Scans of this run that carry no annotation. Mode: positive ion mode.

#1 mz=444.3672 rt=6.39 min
105.068 22
143.072 18
144.102 22
187.156 26
211.132 17
221.115 20
225.072 23
246.150 19
255.082 19
289.010 17
291.227 16
293.040 18
303.181 17
312.934 23
319.211 22
365.277 24
375.246 18
398.947 19
403.200 23
411.156 26
442.492 18
444.370 100

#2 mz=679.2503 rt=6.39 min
137.179 17
154.062 18
200.959 15
211.152 16
257.156 18
271.207 22
287.165 15
314.852 15
315.191 15
319.172 18
333.201 20
335.228 27
337.104 100
338.107 51
339.112 22
365.136 82
376.184 15
630.073 15
639.399 18
663.448 15
676.378 17
677.398 22

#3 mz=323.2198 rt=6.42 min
91.055 16
109.107 36
165.169 20
177.124 32
213.196 24
220.204 27
240.857 21
241.077 31
262.230 21
281.153 18
282.108 15
283.226 23
285.269 23
289.236 11
321.195 16
321.245 23
323.222 100

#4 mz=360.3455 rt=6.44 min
109.098 31
132.140 44
226.945 28
250.185 30
251.127 26
261.997 46
276.712 33
291.172 25
291.254 33
294.883 32
303.163 26
315.905 33
317.258 34
324.073 28
342.332 52
343.333 34
345.246 26
345.365 46
358.297 42
358.332 54
358.379 33
360.348 100

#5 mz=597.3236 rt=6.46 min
104.058 13
129.087 31
206.118 13
207.102 15
219.062 16
221.114 14
223.128 14
227.121 17
243.915 15
323.245 18
363.293 15
366.754 17
373.120 15
418.317 13
462.751 15
469.217 14
542.332 17
577.127 14
578.135 17
581.402 14
594.759 15
597.323 100

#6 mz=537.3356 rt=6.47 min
127.024 54
152.052 42
194.155 32
209.086 30
245.133 66
262.919 38
263.235 38
275.147 31
290.225 36
381.202 47
399.181 39
399.256 50
408.355 40
461.185 35
499.295 34
519.327 34
521.302 48
534.308 44
535.342 42
535.406 38
535.503 36
537.338 100

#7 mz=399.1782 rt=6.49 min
142.931 11
163.078 8
204.805 3
283.261 14
303.246 9
319.143 7
348.355 7
351.024 3
351.054 3
353.213 12
353.295 6
361.407 10
368.360 8
378.425 7
379.297 7
380.297 10
383.288 9
384.380 5
393.040 11
397.262 6
397.405 4
399.178 100

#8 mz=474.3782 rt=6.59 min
88.991 17
110.101 9
132.981 10
191.079 12
233.200 12
237.159 20
248.171 9
261.174 9
304.145 12
330.225 11
365.141 22
366.132 12
385.150 11
421.438 12
437.176 17
437.207 12
437.266 11
441.337 10
469.671 12
471.342 9
472.339 17
474.381 100

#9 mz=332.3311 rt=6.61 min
107.079 10
187.148 13
198.128 18
203.183 9
251.089 8
271.171 13
287.189 16
288.340 11
290.209 9
291.156 16
293.206 15
312.320 16
330.323 8
332.330 100

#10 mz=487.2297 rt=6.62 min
142.935 9
163.109 9
195.056 8
225.129 8
263.243 9
292.271 9
343.393 8
365.126 9
365.152 8
384.300 9
387.247 10
391.197 8
394.223 8
401.033 9
429.233 8
461.260 8
469.344 12
479.798 8
485.127 8
485.289 8
485.324 8
487.233 100

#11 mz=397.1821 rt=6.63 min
163.150 13
199.082 16
237.220 18
274.222 18
282.112 11
310.306 18
310.878 21
318.153 18
319.282 24
320.283 16
330.146 13
331.163 12
331.714 10
339.165 18
343.253 12
349.223 12
379.721 14
385.842 13
387.310 18
395.245 22
395.313 30
397.183 100

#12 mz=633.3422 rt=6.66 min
127.042 14
142.938 15
172.125 15
187.153 17
193.200 19
227.197 14
233.160 15
267.161 12
269.156 12
270.192 13
284.930 13
312.849 15
339.158 100
340.160 29
341.156 12
349.274 14
392.241 12
472.743 18
615.440 22
618.307 12
631.365 13
631.446 13

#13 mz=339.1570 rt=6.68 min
117.989 5
142.869 6
142.938 7
144.937 6
149.129 8
187.012 6
246.165 5
257.139 12
268.030 6
276.702 5
279.184 5
291.118 7
296.169 6
296.296 5
301.140 11
319.243 5
323.292 4
324.137 7
335.162 5
337.103 26
337.232 9
339.156 100

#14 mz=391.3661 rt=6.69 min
149.019 9
168.088 8
172.051 9
231.204 11
240.128 7
245.154 8
279.151 9
319.211 8
326.208 9
331.278 7
333.148 11
339.167 7
345.224 9
351.144 10
351.203 9
360.201 8
369.163 22
375.195 9
389.233 13
389.262 8
389.297 9
391.366 100

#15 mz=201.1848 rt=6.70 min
94.071 7
101.059 8
103.076 8
103.114 5
117.087 10
125.100 4
131.108 11
132.023 8
137.963 7
153.119 8
156.998 6
163.152 10
163.172 5
180.988 8
182.174 8
182.959 6
195.069 6
196.246 4
201.186 100

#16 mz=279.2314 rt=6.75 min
93.032 16
117.072 22
125.054 27
132.855 19
135.080 29
135.113 27
138.106 19
149.023 100
149.129 20
153.092 17
156.151 22
167.106 12
181.125 22
207.128 9
215.151 21
216.786 7
219.201 21
233.209 21
235.281 24
261.223 38
263.233 18
277.176 14

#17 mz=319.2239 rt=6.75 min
115.050 13
165.131 10
165.856 10
221.761 10
224.025 9
235.009 14
299.057 18
301.212 11
303.212 2
313.219 4
316.734 5
317.161 14
319.223 100

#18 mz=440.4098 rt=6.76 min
102.088 18
105.031 22
109.100 20
114.982 14
123.056 22
139.976 17
176.093 16
191.103 22
238.220 17
277.222 21
283.263 17
284.279 16
296.070 16
297.812 25
303.229 24
363.321 17
381.137 19
419.149 15
423.326 15
424.328 19
438.753 25
440.409 100

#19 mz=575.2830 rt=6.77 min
119.088 19
142.943 21
177.050 16
209.043 19
235.940 14
243.124 17
305.233 19
307.263 14
335.189 14
362.972 16
365.141 14
455.333 17
490.948 18
526.766 16
527.132 15
529.314 14
531.312 15
540.083 16
552.476 15
559.812 19
573.387 15
575.282 100

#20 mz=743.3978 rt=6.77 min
111.084 13
125.095 13
184.076 13
227.122 11
245.142 11
249.153 11
290.172 11
311.190 16
337.115 11
339.172 14
373.217 14
374.207 10
380.920 13
383.196 12
481.207 15
483.374 100
484.376 38
485.394 12
672.888 13
673.885 11
731.449 10
739.438 12

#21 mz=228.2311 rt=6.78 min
186.956 50
209.147 40
211.173 48
226.226 36
228.233 100

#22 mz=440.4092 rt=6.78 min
121.071 15
137.905 24
191.136 20
200.097 15
261.228 21
281.060 18
297.188 18
315.170 17
341.316 25
354.685 17
366.214 21
371.079 13
405.321 20
406.195 20
419.153 20
421.307 17
422.292 21
423.303 14
437.745 22
438.353 14
438.444 18
440.408 100

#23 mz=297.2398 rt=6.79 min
109.096 28
121.106 27
127.107 40
141.126 28
149.097 28
157.200 31
169.163 81
183.138 45
184.135 15
249.037 22
251.233 60
252.235 14
254.221 28
257.252 29
275.257 20
279.236 64
280.236 18
281.133 26
283.193 26
290.684 26
293.944 15
297.238 100

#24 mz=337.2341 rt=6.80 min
81.094 8
138.097 47
149.100 63
151.099 37
191.142 59
193.117 46
197.834 70
236.868 45
241.040 61
245.183 59
258.188 53
265.904 61
267.158 45
277.043 62
291.202 100
292.203 46
305.838 79
321.199 36
335.152 18
335.265 29
335.305 67
337.233 50

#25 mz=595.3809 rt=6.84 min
113.056 9
128.893 7
133.084 7
151.055 8
165.087 6
201.128 7
205.125 7
207.134 6
242.134 7
260.161 7
315.194 7
331.166 9
397.718 9
402.200 6
421.323 6
463.278 7
475.290 7
509.271 8
517.366 16
518.368 6
593.354 7
595.380 100

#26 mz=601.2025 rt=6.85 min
117.070 18
161.089 23
184.924 21
214.028 19
233.081 18
254.224 20
259.166 23
267.109 17
291.165 23
308.237 19
327.244 20
335.081 23
347.131 20
365.155 43
478.324 22
518.375 41
519.385 18
540.235 23
577.337 23
598.388 23
599.346 20
601.208 100

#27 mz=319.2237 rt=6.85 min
110.868 29
139.911 15
149.061 27
168.206 12
209.190 18
213.100 13
217.108 25
279.057 12
305.788 9
316.822 16
317.091 17
317.215 17
319.222 100

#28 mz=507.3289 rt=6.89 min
105.066 6
111.042 5
179.103 5
215.179 5
217.146 5
233.127 6
243.123 6
265.264 5
271.164 5
288.076 5
317.183 5
322.262 6
371.891 5
450.283 6
456.364 5
463.355 5
468.321 5
474.969 6
475.160 6
477.763 5
505.302 6
507.329 100

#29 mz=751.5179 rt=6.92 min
154.077 7
265.145 7
266.095 8
334.725 7
361.154 7
395.206 7
399.237 7
444.269 9
471.268 8
494.292 9
504.280 7
509.290 7
631.437 14
637.428 8
668.387 8
687.896 7
727.411 7
737.403 8
745.543 8
747.568 11
749.435 19
751.515 100

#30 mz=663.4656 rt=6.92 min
107.919 9
121.101 10
155.054 9
169.127 10
185.090 8
265.177 10
269.159 9
293.183 9
339.252 12
352.032 9
361.286 8
423.209 8
424.212 9
471.350 8
481.307 8
497.350 9
551.404 11
598.411 12
653.248 11
660.543 8
661.878 10
663.459 100

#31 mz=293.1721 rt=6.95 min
130.100 10
161.140 25
175.109 16
181.051 33
193.126 30
197.040 17
205.125 44
234.235 19
250.188 21
267.852 17
273.257 25
289.186 34
293.174 100

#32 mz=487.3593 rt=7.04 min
119.088 4
139.006 4
177.109 4
179.080 4
207.980 4
236.124 5
242.027 4
249.110 4
261.183 4
271.160 7
273.095 5
295.944 5
315.216 4
333.183 4
346.113 4
394.258 4
453.288 5
467.324 4
479.401 4
485.293 4
485.387 5
487.359 100

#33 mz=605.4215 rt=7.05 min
151.109 28
231.065 30
237.131 28
265.100 30
266.164 30
273.155 27
307.113 28
318.227 37
365.232 38
366.134 27
399.261 42
415.299 27
445.231 28
455.278 34
503.316 32
505.292 28
519.252 50
565.147 27
603.335 28
603.394 27
603.406 33
605.420 100

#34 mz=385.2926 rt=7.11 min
125.009 2
142.934 2
170.086 2
227.146 2
231.050 2
271.191 2
277.169 2
279.171 3
298.039 2
323.865 2
324.333 3
329.000 2
340.357 2
342.221 3
344.655 3
355.815 2
358.282 2
380.283 2
383.098 2
383.184 14
383.405 3
385.293 100

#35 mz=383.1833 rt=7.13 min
109.121 5
240.175 5
285.162 4
292.114 5
295.218 3
313.744 5
321.241 6
324.328 6
336.216 4
345.850 4
346.286 6
354.194 4
358.191 6
358.850 6
359.220 5
361.215 4
366.380 6
370.327 5
373.221 5
381.308 5
381.390 4
383.182 100

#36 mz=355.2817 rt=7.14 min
117.055 9
187.140 4
193.120 8
199.874 6
245.126 5
252.982 5
264.238 14
279.264 4
295.288 6
297.181 7
313.138 8
313.290 7
315.167 10
326.205 8
331.303 8
348.390 11
348.761 6
352.029 6
353.180 4
353.247 7
353.272 6
355.280 100

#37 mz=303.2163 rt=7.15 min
91.962 30
95.072 24
128.986 37
145.085 100
145.916 22
146.092 67
147.089 40
201.145 70
216.135 5
242.231 33
259.170 35
285.172 44
301.288 26

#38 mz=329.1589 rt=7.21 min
95.086 35
129.014 26
135.115 26
139.002 34
139.935 20
149.131 24
153.129 42
157.008 33
185.085 100
195.896 13
199.126 13
213.074 23
217.035 45
237.226 33
263.197 20
264.228 31
287.300 28
289.189 34
299.270 24
303.195 24
311.260 32
327.212 22

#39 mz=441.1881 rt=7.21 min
107.085 15
140.031 17
178.917 17
257.197 17
262.968 16
283.685 19
289.176 15
321.238 16
322.777 14
323.264 18
344.836 16
366.404 15
367.178 14
368.025 20
382.214 14
383.122 16
394.910 16
421.797 17
422.378 17
425.218 14
438.748 24
441.188 100

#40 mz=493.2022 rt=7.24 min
107.083 18
164.916 14
193.053 17
200.133 15
239.226 20
261.151 15
277.152 15
291.199 17
340.981 19
357.231 21
404.291 16
412.690 18
418.403 15
424.278 15
425.216 100
426.210 39
426.310 16
451.353 19
473.314 20
474.237 23
479.374 19
491.334 19

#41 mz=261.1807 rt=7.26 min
124.003 57
243.225 100
246.227 75
259.121 87
261.178 72

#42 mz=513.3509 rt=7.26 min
177.169 18
205.190 17
223.215 27
263.163 20
275.200 21
278.147 25
285.178 19
328.205 20
335.271 18
351.222 18
395.209 22
398.271 24
441.282 19
453.328 18
454.351 18
474.513 23
485.257 18
495.358 18
505.706 18
505.831 19
510.273 17
513.356 100

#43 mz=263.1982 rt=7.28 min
119.057 30
119.079 29
125.091 34
261.111 100

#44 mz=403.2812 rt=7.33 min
136.037 7
139.000 12
186.082 9
207.134 8
218.886 8
223.959 10
239.182 10
248.196 8
282.001 7
283.095 10
288.063 10
297.719 9
304.294 10
325.008 7
325.270 37
325.317 8
326.270 23
330.167 7
384.919 8
385.716 9
401.277 7
403.281 100

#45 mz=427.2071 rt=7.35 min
142.938 6
156.144 9
226.818 7
244.117 8
259.250 7
265.160 7
285.222 5
307.772 6
317.197 6
343.679 7
360.227 7
361.221 6
361.728 7
365.193 5
379.812 7
382.334 5
402.252 7
414.491 8
424.306 5
425.210 25
425.360 7
427.209 100

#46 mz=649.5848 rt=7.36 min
159.185 6
235.097 7
237.143 7
261.189 6
284.781 6
287.249 6
297.214 6
325.194 9
336.286 100
337.105 36
337.227 6
337.287 29
338.106 6
338.294 7
339.279 6
342.161 6
359.234 6
421.193 7
423.335 7
429.302 6
646.428 6
647.427 20

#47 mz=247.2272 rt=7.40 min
103.074 7
111.084 12
117.089 20
135.050 21
143.143 14
161.132 18
163.144 12
165.131 16
217.818 20
229.217 100
229.250 18
230.216 33
231.222 13
231.997 8
245.148 11
247.231 16

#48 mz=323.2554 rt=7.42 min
79.033 34
109.117 22
178.121 30
190.787 24
207.099 16
209.141 29
209.847 26
263.187 34
268.043 46
271.233 16
272.989 22
277.222 30
281.196 36
285.286 27
288.275 31
290.683 23
304.235 22
305.180 30
308.118 34
308.296 37
321.236 52
323.258 100

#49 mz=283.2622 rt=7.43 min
143.088 48
152.123 59
154.180 87
191.184 100
219.207 39
223.206 70
225.119 63
243.875 19
254.014 80
261.231 72

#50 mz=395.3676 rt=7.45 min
96.101 31
107.083 21
131.085 25
132.092 22
133.100 23
153.156 28
190.163 28
200.804 23
200.962 21
267.171 40
267.232 21
275.270 22
278.067 25
285.178 21
301.291 28
308.195 25
325.227 22
327.240 23
348.256 21
352.353 53
393.292 44
395.363 100

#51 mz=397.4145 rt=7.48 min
107.083 22
109.098 16
131.037 18
209.113 20
224.206 19
225.134 22
255.200 20
320.278 21
341.124 19
345.941 17
352.363 26
353.358 33
375.203 12
379.297 21
381.292 24
381.358 16
384.072 31
395.242 24
395.297 13
395.326 20
395.367 29
397.419 100

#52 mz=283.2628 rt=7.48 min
97.109 95
111.082 70
128.990 9
153.124 69
192.183 69
200.240 69
219.213 83
230.001 38
237.219 42
241.206 53
243.226 72
243.249 88
247.249 69
261.173 100
265.258 52
266.169 48
266.221 56
281.102 70

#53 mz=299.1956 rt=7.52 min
128.114 20
181.163 23
189.127 25
198.786 11
219.215 45
220.214 14
226.965 19
257.206 23
257.264 21
258.258 15
274.155 19
287.239 32
297.246 9
299.197 100

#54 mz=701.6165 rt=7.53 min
163.109 9
231.146 9
237.106 11
248.130 10
315.180 10
332.003 10
335.377 9
360.220 9
360.689 9
362.085 8
362.301 100
363.303 27
364.251 9
365.136 34
366.123 10
366.147 9
389.187 9
450.140 9
503.333 9
515.489 9
615.410 10
699.431 9

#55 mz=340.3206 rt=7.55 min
105.029 17
128.981 16
147.108 21
189.083 22
221.823 6
234.207 25
281.193 18
293.190 24
299.198 12
301.129 18
301.212 17
305.277 15
322.269 17
322.302 29
322.344 19
323.300 29
329.191 26
329.336 14
338.113 30
338.182 12
338.376 22
340.319 100

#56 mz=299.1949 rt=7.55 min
95.086 21
107.083 20
135.119 18
139.113 25
149.132 24
164.150 11
167.148 19
177.169 22
181.171 18
189.119 23
199.868 15
205.189 21
219.216 14
220.229 33
237.219 19
238.217 21
256.218 19
257.245 18
275.274 15
297.071 25
297.160 21
299.195 100

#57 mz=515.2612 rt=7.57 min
142.939 10
143.107 3
212.978 3
217.190 3
230.122 4
236.944 3
239.106 3
256.234 3
330.312 4
350.217 3
367.272 4
376.713 4
382.265 3
384.783 4
398.268 4
401.340 3
411.288 3
414.509 3
435.375 4
466.292 3
513.356 4
515.265 100

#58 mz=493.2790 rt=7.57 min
161.130 8
211.093 8
237.218 9
252.150 11
282.921 11
289.250 9
299.195 8
334.205 9
339.957 8
364.449 9
392.809 9
413.328 100
414.324 15
415.319 11
428.186 12
439.362 9
449.250 9
457.333 10
490.315 9
491.333 9
491.429 8
493.276 9

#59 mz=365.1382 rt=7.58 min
87.092 4
105.037 3
142.915 4
142.936 4
163.074 4
171.793 4
184.814 3
193.940 5
217.023 3
217.132 4
255.232 3
263.162 4
279.221 4
299.198 10
302.800 4
322.241 3
323.253 4
335.254 4
340.361 3
363.249 20
363.300 6
365.136 100

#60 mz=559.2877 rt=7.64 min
119.005 9
121.099 8
123.085 7
142.940 18
144.931 9
256.091 9
263.130 7
265.171 10
283.172 9
302.225 7
305.134 8
305.170 9
435.366 8
455.335 8
457.352 7
479.395 23
480.418 20
486.153 7
518.172 7
527.374 7
557.370 7
559.291 100

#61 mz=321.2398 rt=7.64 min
108.086 5
121.882 4
141.093 8
145.093 6
152.967 5
161.137 5
177.119 5
179.145 16
188.960 8
189.130 5
228.976 7
261.270 5
270.316 8
277.220 7
293.258 5
310.765 6
310.927 4
317.095 8
317.191 7
319.211 6
319.250 5
321.240 100

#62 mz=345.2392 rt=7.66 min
100.079 6
105.031 5
135.024 5
139.920 3
164.076 5
172.140 6
174.890 3
181.189 4
218.203 6
242.236 4
251.224 4
280.265 4
299.180 6
300.745 7
307.217 5
314.333 4
329.238 3
342.257 4
343.187 4
343.214 5
343.280 5
345.238 100

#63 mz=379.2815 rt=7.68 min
104.921 19
109.102 14
163.091 18
199.022 15
203.069 13
205.081 16
224.173 17
233.084 13
251.092 17
253.742 15
282.185 14
282.964 15
289.256 17
322.212 21
324.198 24
329.205 13
339.171 13
355.074 17
358.134 19
377.230 21
377.299 34
379.283 100

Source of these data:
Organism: Homo sapiens
Instrument: maXis
Preparation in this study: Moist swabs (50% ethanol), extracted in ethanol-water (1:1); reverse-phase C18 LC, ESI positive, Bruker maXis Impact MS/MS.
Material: skin swab
Extract: ethanol-water (1:1)
Clinical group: healthy
Method: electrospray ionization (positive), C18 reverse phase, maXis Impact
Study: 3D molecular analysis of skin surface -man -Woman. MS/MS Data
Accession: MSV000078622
